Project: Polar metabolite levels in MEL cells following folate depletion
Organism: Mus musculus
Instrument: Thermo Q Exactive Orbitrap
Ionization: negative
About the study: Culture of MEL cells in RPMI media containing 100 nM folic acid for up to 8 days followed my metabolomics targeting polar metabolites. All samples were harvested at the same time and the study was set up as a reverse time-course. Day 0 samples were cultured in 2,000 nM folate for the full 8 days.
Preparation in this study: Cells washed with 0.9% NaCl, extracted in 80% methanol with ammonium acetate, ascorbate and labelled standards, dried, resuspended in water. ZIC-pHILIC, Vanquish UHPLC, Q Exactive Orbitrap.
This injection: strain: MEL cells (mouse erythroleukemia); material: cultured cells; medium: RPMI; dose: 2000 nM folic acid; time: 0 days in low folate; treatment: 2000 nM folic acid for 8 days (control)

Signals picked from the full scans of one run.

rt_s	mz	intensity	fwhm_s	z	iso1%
246	316.027	4.3e4	109	-	-
246	314.137	4.2e4	35	-	-
246	327.191	3.5e4	144	-	-
248	194.906	2.0e5	159	-	-
248	258.922	1.2e5	194	-	-
248	276.932	5.1e4	170	-	-
248	95.005	3.4e4	90	-	-
248	293.140	2.9e4	7	-	-
248	213.114	2.8e4	15	-	-
248	308.297	2.7e4	12	-	-
248	235.954	2.7e4	10	-	-
248	146.927	2.5e4	15	-	-
249	115.040	4.5e5	32	1	6
249	94.978	1.0e5	28	-	-
249	77.970	4.7e4	175	-	-
249	256.095	4.5e4	23	-	-
249	197.959	4.4e4	198	-	-
249	179.035	4.0e4	28	-	-
249	259.921	2.9e4	25	-	-
251	249.064	6.3e4	16	-	-
251	381.375	4.6e4	102	-	-
251	220.029	4.0e4	26	-	-
251	212.166	3.9e4	108	-	-
251	212.003	3.1e4	22	-	-
251	172.918	2.8e4	38	-	-
251	805.585	2.5e4	7	-	-
252	314.031	6.9e4	172	-	-
252	297.281	3.1e4	20	-	-
254	201.089	2.2e5	37	-	-
254	105.936	9.3e4	146	-	-
254	226.109	3.4e4	113	-	-
254	225.089	2.5e4	32	-	-
255	219.015	7.1e4	105	-	-
255	150.042	3.5e4	12	-	-
255	177.093	3.5e4	34	-	-
255	141.031	2.4e4	12	-	-
255	167.072	2.4e4	12	-	-
255	255.247	2.4e4	20	-	-
257	187.109	1.7e5	42	-	-
257	198.955	1.5e5	223	-	-
